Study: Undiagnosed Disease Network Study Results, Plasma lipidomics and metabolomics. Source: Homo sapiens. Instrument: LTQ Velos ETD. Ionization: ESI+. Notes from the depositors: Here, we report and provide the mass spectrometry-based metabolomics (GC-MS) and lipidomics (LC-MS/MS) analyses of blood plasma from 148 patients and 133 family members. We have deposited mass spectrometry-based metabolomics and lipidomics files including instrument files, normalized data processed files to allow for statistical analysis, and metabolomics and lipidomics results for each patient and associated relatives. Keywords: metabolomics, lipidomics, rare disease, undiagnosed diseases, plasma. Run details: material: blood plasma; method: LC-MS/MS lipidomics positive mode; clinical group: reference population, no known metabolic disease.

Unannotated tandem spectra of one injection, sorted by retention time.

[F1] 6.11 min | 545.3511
(389.2061,0.10), (415.3322,0.21), (439.0297,0.18), (472.0078,0.13), (472.7948,0.27), (478.5042,0.15), (526.4780,0.61), (527.3630,1.00), (528.2596,0.13), (536.4296,0.12)

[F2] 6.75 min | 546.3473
(104.1072,0.40), (105.1104,0.11), (124.9999,0.02), (184.0739,1.00), (185.0776,0.31), (186.0782,0.17), (258.1106,0.02), (527.3349,0.04), (528.3372,0.07), (546.3471,0.13)

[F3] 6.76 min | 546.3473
(184.0391,0.28), (185.0564,0.10), (186.0402,0.03), (485.2576,0.02), (526.6595,0.04), (527.3774,1.00), (528.3334,0.63), (529.3568,0.15)

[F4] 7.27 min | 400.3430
(85.0569,0.11), (199.0629,0.12), (200.0347,0.04), (239.2247,0.14), (299.1729,0.63), (300.1556,0.42), (311.3228,0.06), (341.2801,1.00), (382.3138,0.04), (383.2226,0.06)

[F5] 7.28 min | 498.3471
(104.0573,0.02), (105.1202,0.01), (124.9782,0.02), (184.0584,1.00), (185.0444,0.40), (186.0319,0.17), (479.3301,0.95), (480.3726,0.86), (481.5730,0.02)

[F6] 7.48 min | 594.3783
(124.9724,0.01), (184.0786,1.00), (475.2740,0.02), (478.3268,0.02), (534.3375,0.15), (535.3217,0.19), (575.5583,0.01), (576.4988,0.02)

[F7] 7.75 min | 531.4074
(104.1071,0.38), (105.1104,0.11), (125.0002,0.01), (184.0739,1.00), (185.0775,0.31), (186.0783,0.15), (258.1111,0.01), (347.3374,0.01), (512.3936,0.10), (513.3963,0.08)

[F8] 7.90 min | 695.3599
(565.3790,0.11), (607.4434,0.09), (635.4550,0.11), (637.3411,0.07), (656.8779,0.17), (658.7139,0.13), (677.2202,0.12), (678.1429,0.07), (686.7313,1.00), (687.4172,0.14)

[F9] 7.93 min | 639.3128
(337.0244,0.04), (338.0282,0.03), (393.0878,0.06), (394.0912,0.08), (395.0935,0.07), (526.1857,0.18), (527.1884,0.30), (582.2481,0.33), (583.2512,1.00), (639.3138,0.15)

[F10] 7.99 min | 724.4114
(182.8691,0.12), (184.0739,1.00), (198.2333,0.16), (216.1714,0.14), (377.7520,0.14), (383.3275,0.16), (452.6915,0.13), (533.8472,0.15), (548.8458,0.15), (724.4172,0.17)

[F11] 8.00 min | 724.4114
(594.4068,0.25), (637.2678,0.25), (663.5341,0.28), (664.3899,0.23), (665.4342,0.48), (689.4539,0.37), (692.5182,0.54), (705.6761,0.37), (706.5426,1.00), (707.4655,0.69)

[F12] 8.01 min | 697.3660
(123.0412,0.16), (133.0863,0.10), (184.0739,0.35), (281.1001,0.07), (293.1408,0.07), (311.2954,0.13), (469.1068,0.08), (659.2888,1.00), (660.2902,0.12), (697.3680,0.14)

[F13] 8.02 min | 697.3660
(311.3711,0.10), (453.2048,0.12), (567.3177,0.19), (637.3470,1.00), (638.3441,0.23), (659.3947,0.91), (660.4667,0.19), (678.6481,0.10), (679.5043,0.42), (680.4291,0.25)

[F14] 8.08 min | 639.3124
(393.0889,0.01), (394.0908,0.04), (395.0933,0.04), (471.1230,0.01), (525.1703,0.02), (526.1847,0.10), (527.1879,0.21), (582.2474,0.25), (583.2508,1.00), (639.3129,0.34)

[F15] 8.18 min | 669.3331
(181.0267,0.21), (245.0947,0.08), (283.1107,0.12), (313.1212,0.32), (369.1838,1.00), (383.1998,0.04), (501.1457,0.04), (557.2089,0.54), (613.2717,0.81), (669.3341,0.34)

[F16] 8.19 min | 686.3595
(133.0859,0.14), (174.0324,0.07), (184.0739,0.48), (189.0318,0.08), (226.0632,0.13), (230.0945,0.22), (241.0634,0.15), (245.0946,0.21), (386.2100,1.00), (401.2096,0.81)

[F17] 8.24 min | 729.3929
(184.0736,0.14), (209.2344,0.06), (275.3195,0.07), (369.7172,0.06), (370.1904,0.08), (614.2714,0.15), (615.2764,0.27), (670.3367,0.34), (671.3391,1.00), (729.3920,0.30)

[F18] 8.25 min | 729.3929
(641.3763,0.01), (669.3576,0.07), (670.3843,0.58), (671.4006,1.00), (672.3409,0.01), (685.5209,0.02)

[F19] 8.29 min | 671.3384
(181.0265,0.30), (314.1244,0.30), (369.1834,0.70), (370.1871,1.00), (371.1895,0.38), (558.2109,0.56), (559.2133,0.39), (614.2737,0.86), (615.2773,0.79), (671.3378,0.38)

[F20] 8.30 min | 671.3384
(369.2370,0.04), (370.2341,0.06), (371.2362,0.02), (557.2949,0.02), (558.2977,0.06), (559.2872,0.03), (613.6420,0.19), (614.4246,1.00), (615.2665,0.56)

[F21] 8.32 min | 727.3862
(102.8727,0.03), (245.1585,0.03), (309.1332,0.02), (369.1837,0.08), (527.3432,0.03), (557.2066,0.05), (613.2711,0.28), (643.4454,0.03), (669.3337,1.00), (727.3876,0.40)

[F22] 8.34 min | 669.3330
(181.0265,0.21), (189.0315,0.04), (245.0943,0.08), (283.1102,0.12), (313.1207,0.32), (369.1834,1.00), (501.1452,0.04), (557.2082,0.53), (613.2707,0.83), (669.3330,0.34)

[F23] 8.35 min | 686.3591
(184.1474,0.08), (395.2791,0.06), (459.3580,0.04), (473.2797,0.10), (626.6046,0.03), (627.4819,0.10), (628.3932,0.04), (651.4874,0.09), (668.5937,0.16), (669.4632,1.00)

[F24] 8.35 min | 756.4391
(133.0858,0.10), (184.0739,1.00), (288.0629,0.06), (311.2965,0.30), (369.1809,0.09), (573.3763,0.15), (613.2706,0.40), (669.3325,0.79), (698.3956,0.06), (756.4305,0.10)

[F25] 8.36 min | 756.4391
(311.2547,0.07), (668.6993,0.05), (669.3674,1.00), (697.4139,0.16), (713.6044,0.05), (721.4629,0.06), (724.4866,0.06), (738.5408,0.14), (739.5283,0.10), (747.8276,0.06)

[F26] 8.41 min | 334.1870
(97.0814,0.30), (99.1386,0.23), (101.0661,0.29), (157.1387,0.19), (167.0663,0.21), (171.1264,0.33), (215.2058,0.21), (271.1147,0.17), (316.2124,0.48), (317.2328,1.00)

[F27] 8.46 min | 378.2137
(97.1022,0.18), (99.0793,0.24), (113.0646,0.15), (141.0654,0.19), (157.0662,0.22), (195.1072,0.31), (318.2133,0.15), (319.2100,1.00), (360.2839,0.45), (361.2641,0.45)

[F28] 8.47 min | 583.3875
(219.1692,1.00), (339.1114,0.04), (395.1763,0.03), (453.1216,0.06), (495.1926,0.04), (523.3686,0.07), (525.4077,0.04), (527.2922,0.03), (565.4222,0.11), (566.4020,0.06)

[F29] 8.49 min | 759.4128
(123.0415,0.02), (184.0738,0.11), (241.0630,0.06), (245.0943,0.09), (301.1569,0.03), (371.1990,0.06), (401.2096,1.00), (645.2974,0.02), (701.3599,0.50), (759.4027,0.04)

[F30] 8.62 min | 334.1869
(99.0677,0.20), (101.0918,0.26), (113.0598,0.25), (115.1497,0.16), (169.1073,0.29), (171.0934,0.22), (215.0525,0.22), (299.1743,0.17), (316.2277,0.62), (317.1589,1.00)

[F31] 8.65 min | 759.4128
(133.0864,0.13), (177.1127,0.03), (184.0738,0.09), (241.0632,0.02), (245.0936,0.02), (283.2641,1.00), (284.2675,0.46), (371.2000,0.02), (401.2097,0.32), (701.3604,0.16)

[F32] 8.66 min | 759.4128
(283.2417,0.27), (284.2502,0.07), (415.2732,0.02), (459.3589,0.02), (697.6061,0.01), (699.5216,0.01), (701.4185,1.00), (741.0333,0.06), (741.6795,0.51), (742.6358,0.30)

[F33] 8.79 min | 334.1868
(97.1022,0.29), (99.0735,0.21), (109.1162,0.18), (113.1383,0.19), (115.0604,0.27), (171.1796,0.21), (215.1206,0.21), (299.1903,0.21), (316.2572,0.39), (317.2551,1.00)

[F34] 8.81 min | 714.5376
(283.3013,0.40), (327.2836,0.01), (415.3587,0.03), (459.2368,0.01), (613.3442,0.02), (653.6033,0.01), (655.4487,0.02), (669.4296,0.16), (697.5555,1.00)

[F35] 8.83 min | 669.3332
(181.0267,0.18), (245.0947,0.08), (283.1106,0.12), (313.1212,0.31), (369.1838,1.00), (383.1999,0.04), (501.1460,0.04), (557.2088,0.55), (613.2715,0.92), (669.3339,0.40)

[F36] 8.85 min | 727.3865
(253.1645,0.25), (597.3240,0.62), (639.6118,0.34), (651.4626,0.24), (653.3528,0.28), (667.5124,0.85), (668.4878,0.45), (669.4122,1.00), (695.5421,0.26), (709.5051,0.90)

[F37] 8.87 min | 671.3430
(181.0268,0.21), (283.2643,0.41), (313.1212,0.22), (314.1246,0.20), (369.1839,0.58), (370.1876,0.81), (558.2118,0.55), (614.2744,1.00), (615.2782,0.41), (671.3390,0.24)

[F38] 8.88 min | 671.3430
(283.3256,0.06), (369.2108,0.04), (370.2355,0.05), (558.2680,0.06), (593.4188,0.02), (613.6584,0.20), (614.4206,1.00), (615.2681,0.32), (653.5286,0.21), (654.5530,0.03)

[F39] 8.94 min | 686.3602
(343.2939,0.02), (431.2300,0.03), (459.2970,0.05), (556.3997,0.04), (626.4354,0.02), (627.4597,0.04), (641.4934,0.03), (651.5325,0.11), (668.5711,0.09), (669.5830,1.00)

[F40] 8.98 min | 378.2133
(97.1147,0.43), (99.0423,0.61), (111.0841,0.33), (113.0866,0.34), (115.0917,0.44), (123.1435,0.33), (157.1263,0.59), (318.2256,0.35), (360.2796,1.00), (361.2297,0.93)

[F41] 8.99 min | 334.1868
(97.1186,0.34), (99.0184,0.21), (115.0986,0.30), (149.0646,0.20), (157.1395,0.22), (169.0324,0.23), (171.2085,0.28), (299.1776,0.28), (316.2728,0.60), (317.1535,1.00)

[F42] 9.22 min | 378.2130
(97.0812,0.34), (99.1164,0.62), (113.0479,0.29), (115.1389,0.25), (141.0890,0.29), (157.0665,0.31), (248.0609,0.26), (343.2585,0.27), (360.0941,1.00), (361.1398,0.87)

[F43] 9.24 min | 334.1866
(97.0682,0.23), (101.0692,0.25), (113.1462,0.19), (157.0615,0.19), (169.1813,0.19), (171.1016,0.23), (215.1152,0.25), (299.1680,0.20), (316.2662,0.34), (317.1737,1.00)

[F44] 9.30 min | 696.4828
(133.0861,0.24), (177.1116,0.05), (184.0733,0.25), (270.8678,0.05), (309.2796,1.00), (311.2954,0.17), (581.2766,0.06), (582.2952,0.08), (637.3438,0.19), (638.3471,0.57)

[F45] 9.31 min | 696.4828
(309.3597,0.12), (311.3777,0.06), (636.5073,0.05), (637.4775,0.18), (638.4604,0.68), (661.4915,0.05), (664.5762,1.00), (677.7941,0.04), (678.6591,0.11), (679.5384,0.66)

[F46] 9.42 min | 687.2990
(147.1175,0.02), (198.9930,0.21), (239.0480,0.02), (245.0948,0.02), (331.0876,0.25), (387.1502,0.68), (519.1118,0.16), (575.1745,0.81), (631.2377,1.00), (687.2999,0.23)

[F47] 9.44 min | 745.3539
(184.1143,0.09), (615.4290,0.13), (684.7375,0.13), (685.4611,0.64), (686.4812,0.28), (700.3970,0.08), (701.4968,0.13), (726.7231,0.21), (727.5834,1.00), (728.5500,0.35)

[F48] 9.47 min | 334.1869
(97.0633,0.26), (99.0585,0.28), (101.0647,0.29), (123.0399,0.20), (157.1334,0.19), (169.0984,0.20), (171.1857,0.27), (299.2080,0.23), (316.1797,0.65), (317.1914,1.00)

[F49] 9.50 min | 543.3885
(215.0789,0.17), (283.2380,0.25), (311.3105,0.10), (312.9542,0.10), (413.2198,0.21), (455.2010,0.09), (483.3022,0.21), (485.2903,0.17), (525.3659,1.00), (526.3259,0.53)

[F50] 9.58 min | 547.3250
(309.3026,0.97), (417.2702,0.16), (459.3709,0.12), (487.2071,0.34), (489.2778,0.18), (511.3486,0.11), (512.3337,0.08), (528.6891,0.38), (529.4919,1.00), (530.3729,0.38)

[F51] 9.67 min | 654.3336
(329.0977,0.11), (330.1009,0.12), (409.0635,0.16), (410.0674,0.11), (486.0994,0.06), (541.1591,0.20), (542.1623,0.49), (597.2198,0.10), (598.2254,1.00), (637.3082,0.58)

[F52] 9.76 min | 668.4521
(283.2454,0.05), (311.3361,0.06), (608.1959,0.03), (610.4426,0.05), (612.3251,0.10), (633.5142,0.04), (636.5012,1.00), (650.4344,0.09), (651.3593,0.07), (659.6085,0.03)

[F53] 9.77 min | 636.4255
(184.0594,1.00), (337.1094,0.02), (355.2329,0.08), (356.3392,0.04), (393.0676,0.04), (525.3221,0.01), (581.3069,0.16), (618.3503,0.04), (619.5421,0.04), (628.1147,0.01)

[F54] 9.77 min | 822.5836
(125.0001,0.02), (184.0740,1.00), (185.0776,0.10), (186.0783,0.04), (704.4874,0.03), (772.5522,0.02), (822.5804,0.11)

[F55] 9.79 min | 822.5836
(184.0595,0.25), (650.5195,0.30), (652.5637,0.16), (704.5686,1.00), (722.5812,0.12), (754.5899,0.12), (772.7090,0.67), (786.7106,0.13), (790.6729,0.41), (804.6580,0.45)

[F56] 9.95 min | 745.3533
(133.0865,0.18), (184.0737,0.33), (198.0893,0.13), (562.4121,0.07), (575.1707,0.07), (631.2372,0.61), (632.2379,0.07), (686.4062,0.07), (687.2994,1.00), (688.3054,0.17)

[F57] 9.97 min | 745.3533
(503.3380,0.01), (557.3920,0.01), (615.3762,0.04), (657.4971,0.02), (685.3604,0.11), (687.3043,1.00), (687.9224,0.02), (726.7301,0.03), (727.6016,0.24), (728.5818,0.12)

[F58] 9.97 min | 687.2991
(198.9932,0.35), (331.0880,0.38), (387.1505,0.87), (388.1539,0.10), (519.1124,0.21), (575.1751,0.94), (576.1784,0.17), (631.2383,1.00), (632.2421,0.21), (687.3009,0.19)

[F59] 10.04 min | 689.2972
(200.9897,0.22), (333.0842,0.27), (388.1532,0.23), (389.1473,0.69), (521.1099,0.18), (576.1773,0.29), (577.1729,0.89), (632.2400,0.34), (633.2360,1.00), (689.2991,0.19)

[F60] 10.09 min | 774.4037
(455.1111,0.03), (643.4067,0.06), (644.4717,0.03), (687.2920,1.00), (713.7079,0.06), (714.5780,0.04), (739.5620,0.04), (755.8009,0.07), (756.5660,0.12), (757.5912,0.25)

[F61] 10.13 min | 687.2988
(147.1174,0.02), (198.9928,0.19), (239.0478,0.02), (275.0244,0.02), (331.0873,0.24), (387.1498,0.65), (519.1113,0.15), (575.1740,0.76), (631.2369,1.00), (687.2994,0.24)

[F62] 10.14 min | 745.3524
(133.0865,0.06), (184.0738,1.00), (213.1746,0.06), (337.9609,0.05), (516.9383,0.05), (536.7070,0.05), (575.1782,0.06), (631.2389,0.29), (687.2969,0.38), (694.4212,0.05)

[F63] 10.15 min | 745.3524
(184.0751,0.08), (557.3843,0.04), (615.3756,0.08), (685.4274,0.06), (686.7347,0.06), (687.3510,1.00), (709.3907,0.06), (726.9352,0.05), (727.6819,0.46), (728.6557,0.12)

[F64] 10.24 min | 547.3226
(417.2404,0.18), (433.2060,0.08), (459.3374,0.13), (487.3219,0.27), (489.1050,0.11), (511.3357,0.11), (512.3290,0.13), (528.6866,0.48), (529.4800,1.00), (530.3359,0.59)

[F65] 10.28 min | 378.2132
(97.0570,0.37), (99.0496,0.64), (113.0483,0.32), (115.0769,0.27), (123.1223,0.26), (157.0454,0.48), (248.1479,0.27), (359.2432,0.25), (360.3126,1.00), (361.2624,0.73)

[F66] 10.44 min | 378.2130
(97.1251,0.43), (99.0676,0.68), (101.1068,0.27), (115.1388,0.29), (141.1504,0.27), (157.1344,0.50), (318.2416,0.29), (343.1843,0.36), (360.3456,0.85), (361.2385,1.00)

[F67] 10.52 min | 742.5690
(311.2936,0.55), (355.3101,0.01), (443.3166,0.03), (487.3898,0.01), (637.4496,0.01), (681.5756,0.02), (724.9620,0.11), (725.5969,1.00)

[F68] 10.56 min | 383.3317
(123.0946,0.09), (137.0341,0.09), (157.0821,0.09), (163.1482,0.09), (253.1088,0.21), (295.2103,0.14), (323.1644,0.23), (337.2383,0.13), (347.3086,0.12), (365.2603,1.00)

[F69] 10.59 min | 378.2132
(97.1022,0.45), (99.1047,0.58), (101.0878,0.33), (111.1299,0.31), (123.0973,0.32), (157.0916,0.52), (318.0683,0.38), (343.2583,0.33), (360.3099,0.99), (361.1922,1.00)

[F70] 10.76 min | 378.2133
(99.0718,0.38), (111.0556,0.23), (115.1513,0.33), (141.1328,0.20), (157.1416,0.46), (248.2061,0.18), (318.2242,0.25), (343.1860,0.25), (360.2951,0.61), (361.2015,1.00)

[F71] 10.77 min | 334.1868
(97.1237,0.18), (99.1263,0.14), (101.0880,0.22), (113.0990,0.13), (115.0686,0.18), (149.1061,0.14), (171.0690,0.27), (215.2332,0.13), (316.2491,0.50), (317.2068,1.00)

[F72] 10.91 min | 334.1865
(97.0541,0.40), (109.1167,0.16), (113.1336,0.19), (115.1330,0.19), (169.1923,0.22), (171.0960,0.24), (215.2397,0.20), (299.2644,0.26), (316.2602,0.53), (317.2182,1.00)

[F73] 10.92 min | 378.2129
(99.0460,0.59), (113.1207,0.28), (115.0409,0.38), (123.0516,0.40), (157.1421,0.56), (318.2337,0.35), (343.2263,0.32), (359.2928,0.27), (360.2977,0.85), (361.1783,1.00)

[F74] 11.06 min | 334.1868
(97.0947,0.30), (101.1407,0.24), (113.1327,0.19), (115.0231,0.13), (157.1193,0.14), (169.0763,0.16), (215.1916,0.12), (299.2473,0.15), (316.2296,0.47), (317.1521,1.00)

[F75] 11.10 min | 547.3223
(417.2039,0.16), (459.3059,0.08), (473.2682,0.08), (487.2500,0.18), (489.3355,0.16), (511.3471,0.14), (512.3030,0.14), (528.5681,0.44), (529.4401,1.00), (530.3182,0.52)

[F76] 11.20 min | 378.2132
(97.0325,0.38), (99.0548,0.67), (101.1279,0.24), (111.0389,0.26), (113.1073,0.38), (115.0459,0.47), (157.1380,0.35), (359.3766,0.31), (360.2984,0.85), (361.2379,1.00)

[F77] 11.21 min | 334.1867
(99.1284,0.15), (101.0832,0.15), (113.1429,0.23), (123.1650,0.17), (157.1454,0.16), (169.0953,0.21), (171.2141,0.23), (299.2372,0.15), (316.3210,0.49), (317.2102,1.00)

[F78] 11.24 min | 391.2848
(113.0632,0.45), (148.9941,1.00), (150.0288,0.52), (167.0561,0.20), (262.1567,0.26), (279.1641,0.49), (280.1225,0.83), (374.3565,0.36), (375.2939,0.41), (391.2811,0.72)

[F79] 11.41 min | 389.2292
(149.0477,0.07), (167.0859,0.06), (269.1999,0.06), (277.1503,0.06), (279.2565,0.13), (329.1445,0.09), (331.1628,0.08), (333.1572,1.00), (371.2725,0.51), (372.2318,0.42)

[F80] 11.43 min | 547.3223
(417.1058,0.17), (487.3268,0.18), (489.3558,0.22), (501.2943,0.64), (502.3340,0.61), (503.3469,0.12), (512.2545,0.10), (528.5551,0.32), (529.3979,1.00), (530.2712,0.38)

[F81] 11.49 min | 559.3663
(283.2021,0.07), (311.3820,0.10), (429.3338,0.10), (499.2749,0.11), (501.3153,0.10), (503.3823,0.13), (523.4922,0.30), (540.5977,0.12), (541.4662,1.00), (542.3962,0.33)

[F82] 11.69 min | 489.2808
(104.9927,0.05), (204.9817,0.27), (222.9923,0.20), (265.0028,0.08), (291.1281,0.08), (317.1071,0.79), (330.2456,0.11), (335.1175,1.00), (353.1270,0.06), (377.1253,0.08)

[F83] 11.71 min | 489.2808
(317.1194,0.71), (335.1451,0.15), (377.1312,1.00), (401.1331,0.12), (429.2735,0.13), (453.3768,0.12), (470.5324,0.16), (471.4376,0.76), (472.2874,0.29), (480.8192,0.23)

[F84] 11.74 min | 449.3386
(291.2026,0.11), (319.2096,0.12), (335.1745,0.21), (349.2708,0.14), (361.2195,0.17), (389.3015,0.25), (403.3368,0.12), (431.3704,1.00), (432.3063,0.31), (449.3452,0.77)

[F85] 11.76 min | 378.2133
(96.9849,0.32), (99.0902,0.64), (113.0704,0.35), (115.0529,0.31), (123.1558,0.28), (157.0311,0.54), (248.2012,0.29), (318.1033,0.28), (360.2547,0.98), (361.2771,1.00)

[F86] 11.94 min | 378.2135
(97.1083,0.35), (99.1266,0.39), (113.0227,0.31), (115.0920,0.27), (123.0506,0.31), (157.0665,0.36), (318.1806,0.31), (359.3494,0.38), (360.2307,0.68), (361.1564,1.00)

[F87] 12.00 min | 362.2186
(97.1366,0.12), (99.0321,0.21), (101.1018,0.12), (113.0833,0.14), (123.0268,0.08), (157.1399,0.13), (302.2251,0.08), (327.1957,0.15), (344.2319,0.29), (345.1261,1.00)

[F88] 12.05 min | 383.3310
(123.0427,0.09), (163.1351,0.08), (247.2823,0.08), (253.1480,0.19), (295.1730,0.18), (309.0840,0.09), (323.2217,0.25), (337.3266,0.11), (347.1628,0.13), (365.2861,1.00)

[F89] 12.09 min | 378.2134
(97.1334,0.29), (99.0272,0.57), (113.1300,0.32), (115.0454,0.32), (141.0521,0.26), (157.0278,0.35), (248.1810,0.25), (318.1990,0.23), (360.3707,0.80), (361.2231,1.00)

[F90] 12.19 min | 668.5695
(177.1833,0.10), (221.1284,0.08), (273.3212,0.13), (283.2384,0.17), (311.3600,0.09), (371.2352,0.61), (511.4046,1.00), (623.4617,0.17), (650.4337,0.16), (651.5430,0.42)

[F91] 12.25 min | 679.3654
(433.3720,0.16), (449.2499,0.17), (549.3173,0.55), (563.3519,0.20), (591.5333,0.20), (619.3647,0.32), (621.4122,0.24), (660.9102,0.38), (661.5573,1.00), (662.5391,0.82)

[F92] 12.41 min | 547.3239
(417.2161,0.20), (459.2756,0.14), (487.1028,0.28), (489.3326,0.11), (501.3450,0.10), (511.2867,0.08), (512.3991,0.12), (528.6984,0.44), (529.5043,1.00), (530.3674,0.52)

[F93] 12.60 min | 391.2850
(113.0681,0.41), (148.9751,1.00), (149.9889,0.50), (166.9955,0.18), (262.1499,0.16), (279.1564,0.49), (280.1441,0.83), (374.3871,0.29), (375.2332,0.40), (391.2891,0.62)

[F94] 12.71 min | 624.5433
(133.0700,0.06), (177.1225,0.06), (221.0867,0.07), (239.2014,0.03), (273.2208,0.09), (283.2006,0.03), (309.2087,0.03), (327.2254,0.58), (467.4125,1.00), (607.3923,0.29)

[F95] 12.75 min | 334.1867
(97.0786,0.28), (101.1167,0.23), (113.0663,0.25), (115.0587,0.28), (167.1385,0.22), (169.1726,0.23), (171.0716,0.30), (215.2258,0.22), (316.2317,0.67), (317.2468,1.00)

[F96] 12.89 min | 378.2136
(99.0283,0.48), (113.1242,0.36), (115.1074,0.32), (123.1503,0.26), (157.1668,0.48), (248.0660,0.30), (318.1938,0.31), (343.1339,0.36), (360.2905,0.77), (361.2871,1.00)

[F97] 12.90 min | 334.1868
(97.0831,0.19), (101.0728,0.18), (109.1066,0.16), (113.1228,0.19), (115.0465,0.30), (157.0760,0.18), (169.1665,0.30), (171.0701,0.26), (316.1914,0.58), (317.1831,1.00)

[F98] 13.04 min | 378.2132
(97.1339,0.33), (99.1201,0.50), (101.1189,0.28), (115.0410,0.45), (123.1467,0.35), (141.1031,0.35), (157.0175,0.62), (318.2585,0.26), (360.4113,0.89), (361.2639,1.00)

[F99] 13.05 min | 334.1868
(97.1125,0.33), (101.0584,0.18), (111.1413,0.15), (113.0664,0.15), (115.0487,0.15), (167.1975,0.15), (169.0230,0.16), (171.1354,0.24), (316.2336,0.56), (317.1671,1.00)

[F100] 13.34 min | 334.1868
(97.0835,0.30), (101.1224,0.33), (115.1207,0.20), (157.0536,0.20), (169.1490,0.22), (171.1335,0.31), (215.2084,0.21), (298.9522,0.25), (316.2237,0.49), (317.1934,1.00)

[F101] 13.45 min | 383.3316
(123.0688,0.10), (137.1456,0.09), (239.1252,0.08), (247.2762,0.08), (253.1066,0.23), (295.2282,0.17), (323.1593,0.22), (337.1726,0.11), (347.3357,0.11), (365.2881,1.00)

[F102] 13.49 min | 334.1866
(101.0942,0.22), (123.1493,0.11), (149.0723,0.17), (157.0669,0.17), (169.1044,0.24), (171.1304,0.21), (215.2253,0.16), (299.1273,0.11), (316.2359,0.44), (317.1586,1.00)

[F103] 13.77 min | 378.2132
(99.0588,0.43), (113.1338,0.22), (115.0938,0.38), (157.1696,0.40), (248.0964,0.26), (318.2066,0.18), (343.2168,0.37), (359.3450,0.24), (360.3334,1.00), (361.3049,0.83)

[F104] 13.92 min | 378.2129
(97.0801,0.35), (99.0506,0.57), (113.0760,0.26), (123.1425,0.26), (141.1243,0.29), (157.1548,0.46), (248.1749,0.26), (318.2740,0.31), (360.3123,0.75), (361.3018,1.00)

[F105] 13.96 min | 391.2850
(113.0774,0.38), (114.0969,0.16), (149.0245,1.00), (149.9857,0.49), (167.0103,0.19), (279.1832,0.44), (280.1334,0.86), (373.2953,0.20), (374.3158,0.29), (375.1656,0.47)

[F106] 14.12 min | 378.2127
(99.0546,0.44), (113.0258,0.26), (115.0209,0.29), (123.1371,0.24), (141.0749,0.24), (157.0658,0.37), (248.2195,0.24), (318.2527,0.28), (360.2992,0.79), (361.1481,1.00)

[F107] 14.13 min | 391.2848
(113.0745,0.41), (148.9880,1.00), (149.9973,0.51), (167.1167,0.20), (262.1564,0.16), (279.1340,0.50), (280.1494,0.85), (374.3191,0.23), (375.2583,0.36), (391.2814,0.59)

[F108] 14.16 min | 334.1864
(99.0095,0.15), (101.0510,0.20), (109.0952,0.14), (157.0450,0.18), (169.0854,0.18), (215.1615,0.22), (274.1603,0.14), (299.1517,0.18), (316.1819,0.54), (317.2074,1.00)

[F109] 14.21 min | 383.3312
(123.0464,0.12), (157.0831,0.10), (253.0845,0.25), (267.2285,0.11), (295.0860,0.21), (323.1895,0.24), (325.1869,0.10), (337.3356,0.13), (347.2182,0.11), (365.2807,1.00)

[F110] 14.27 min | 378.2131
(97.0642,0.43), (99.0491,0.53), (111.0760,0.30), (115.1473,0.39), (123.0983,0.32), (157.1151,0.58), (247.9649,0.33), (318.1128,0.47), (360.2407,1.00), (361.2341,0.81)

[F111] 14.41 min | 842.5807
(494.1090,0.70), (498.3582,0.43), (714.6579,0.42), (754.4741,0.61), (757.2923,0.52), (783.7961,1.00), (798.4711,0.40), (806.8875,0.78), (824.7619,0.87), (825.7930,0.70)

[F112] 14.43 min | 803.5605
(203.0956,0.06), (204.1411,0.05), (219.1596,1.00), (220.1445,0.68), (221.1398,0.18), (729.6293,0.04), (730.4891,0.11), (784.5092,0.05), (785.5426,0.20), (786.5148,0.50)

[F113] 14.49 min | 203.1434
(133.1157,0.15), (142.1784,0.33), (143.0439,0.93), (145.1788,0.28), (147.1662,0.18), (159.1695,0.17), (161.1226,1.00), (162.0152,0.38), (175.0986,0.83), (185.1436,0.64)

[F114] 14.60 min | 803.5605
(184.0738,0.54), (185.0778,0.06), (219.1750,1.00), (220.1783,0.67), (221.1815,0.15), (290.7546,0.03), (321.3218,0.03), (359.0932,0.03), (595.8318,0.03), (677.2397,0.03)

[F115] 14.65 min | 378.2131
(97.1128,0.33), (115.0333,0.40), (141.0767,0.26), (157.1521,0.44), (248.2823,0.38), (318.1555,0.31), (343.2414,0.27), (359.3479,0.27), (360.3266,1.00), (361.2901,0.82)

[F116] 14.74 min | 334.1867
(97.0965,0.32), (99.0475,0.23), (101.1378,0.29), (115.0881,0.16), (157.1120,0.22), (171.1070,0.19), (215.0279,0.32), (299.2182,0.26), (316.2313,0.70), (317.1260,1.00)

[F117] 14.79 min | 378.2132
(98.9990,0.41), (112.9514,0.48), (115.0701,0.25), (123.1525,0.31), (141.1805,0.38), (157.0346,0.37), (248.1639,0.27), (343.2408,0.30), (360.2442,1.00), (361.2176,1.00)

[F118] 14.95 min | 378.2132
(99.0417,0.73), (111.1141,0.38), (113.0261,0.28), (115.1459,0.42), (123.1491,0.25), (157.0460,0.53), (248.1884,0.26), (343.2356,0.23), (360.2906,1.00), (361.2384,0.94)
